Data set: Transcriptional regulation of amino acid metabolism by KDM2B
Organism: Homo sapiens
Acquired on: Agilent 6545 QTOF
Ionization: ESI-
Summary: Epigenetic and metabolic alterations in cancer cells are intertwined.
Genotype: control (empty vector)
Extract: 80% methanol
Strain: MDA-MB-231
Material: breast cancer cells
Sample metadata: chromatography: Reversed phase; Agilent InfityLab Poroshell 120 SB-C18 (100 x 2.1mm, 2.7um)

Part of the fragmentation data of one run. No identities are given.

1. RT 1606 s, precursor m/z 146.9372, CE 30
60.692 43
87.924 50
100.052 43
102.947 100

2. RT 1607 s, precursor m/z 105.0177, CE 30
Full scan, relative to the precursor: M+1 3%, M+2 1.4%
59.012 15
72.992 48
75.007 12
90.022 2
105.018 100

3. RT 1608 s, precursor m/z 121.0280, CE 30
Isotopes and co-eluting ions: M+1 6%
51.258 2
55.326 1
57.478 1
69.670 11
75.321 1
97.723 3
110.189 2
111.569 1
121.028 100

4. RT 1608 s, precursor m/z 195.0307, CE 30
61.009 2
89.004 6
116.998 2
130.991 4
160.841 100

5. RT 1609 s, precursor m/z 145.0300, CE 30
50.938 3
53.040 4
87.024 19
101.004 23
145.031 100

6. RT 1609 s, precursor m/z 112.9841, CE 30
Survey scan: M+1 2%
68.994 100
112.984 7

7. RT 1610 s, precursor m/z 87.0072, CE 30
53.698 14
63.865 13
87.007 100

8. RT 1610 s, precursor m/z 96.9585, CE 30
78.958 42
79.956 4
96.959 100

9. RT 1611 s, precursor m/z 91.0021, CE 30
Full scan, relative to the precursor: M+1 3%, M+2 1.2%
68.654 100
75.182 85
79.637 78

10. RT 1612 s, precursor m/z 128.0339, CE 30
63.978 16
71.473 31
87.299 16
128.033 100

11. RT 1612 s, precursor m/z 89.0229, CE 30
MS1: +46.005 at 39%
59.013 6
60.992 8
69.966 3
72.992 8
89.023 100

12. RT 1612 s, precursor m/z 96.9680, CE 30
78.958 100
79.956 8

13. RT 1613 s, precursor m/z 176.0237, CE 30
72.992 7
75.007 4
78.958 6
100.007 29
101.004 100
113.001 3
118.965 5
130.018 2
131.014 9
132.033 5
133.030 12
145.029 8
146.025 59
146.960 35
158.925 3
174.007 6

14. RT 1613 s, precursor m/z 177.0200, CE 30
57.997 2
78.958 8
100.007 13
101.004 100
131.014 5
132.033 2
133.030 16
134.025 3
141.868 6
146.026 26
158.923 2
175.004 20
177.020 10

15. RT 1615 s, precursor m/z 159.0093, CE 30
55.890 1
66.013 1
71.877 1
97.065 1
100.007 6
101.004 19
114.988 1
116.003 2
130.983 5
159.009 100

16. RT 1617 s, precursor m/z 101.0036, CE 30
57.033 8
67.052 6
72.105 6
101.004 100

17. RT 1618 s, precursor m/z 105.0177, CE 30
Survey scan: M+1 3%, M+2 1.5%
59.012 14
72.992 51
75.007 14
78.061 2
105.018 100

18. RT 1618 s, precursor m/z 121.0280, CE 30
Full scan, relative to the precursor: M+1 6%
52.080 1
58.993 1
108.020 1
110.902 1
117.039 1
121.028 100

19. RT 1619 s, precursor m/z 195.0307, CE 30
61.009 2
89.003 5
130.991 3
160.841 100
193.016 3
195.031 2

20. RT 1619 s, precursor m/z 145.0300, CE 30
81.097 4
87.025 19
101.004 22
145.030 100

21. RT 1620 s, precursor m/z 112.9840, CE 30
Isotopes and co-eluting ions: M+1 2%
68.994 100
112.984 5

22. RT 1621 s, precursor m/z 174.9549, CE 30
72.992 14
75.007 4
100.007 21
101.004 31
117.036 4
118.965 7
130.018 2
130.943 7
145.029 16
146.025 30
146.960 100

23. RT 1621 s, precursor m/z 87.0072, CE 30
52.596 17
55.664 17
60.037 16
72.861 24
87.007 100

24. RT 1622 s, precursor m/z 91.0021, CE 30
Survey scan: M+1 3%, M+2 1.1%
83.444 100

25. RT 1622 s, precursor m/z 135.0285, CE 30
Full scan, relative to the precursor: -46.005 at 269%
53.789 39
68.331 40
73.614 37
75.007 94
104.354 40
135.028 100

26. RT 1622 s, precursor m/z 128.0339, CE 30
71.470 31
72.341 18
81.966 18
103.741 21
128.033 100

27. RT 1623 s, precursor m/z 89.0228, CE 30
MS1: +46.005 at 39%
59.012 10
60.992 10
72.991 5
89.023 100

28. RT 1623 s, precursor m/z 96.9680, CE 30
78.958 100
79.956 8

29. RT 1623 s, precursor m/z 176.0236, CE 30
72.991 5
75.007 4
78.958 7
100.007 27
101.004 100
117.034 3
118.965 4
130.017 2
131.014 9
132.034 3
133.030 14
145.029 9
146.025 60
146.960 34
147.963 2
158.925 3
174.008 6

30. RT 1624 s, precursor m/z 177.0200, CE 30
78.958 9
92.994 2
100.007 11
101.004 100
113.001 3
131.014 7
133.030 17
134.025 3
141.868 7
146.026 24
147.029 2
158.923 2
175.004 23
177.019 9
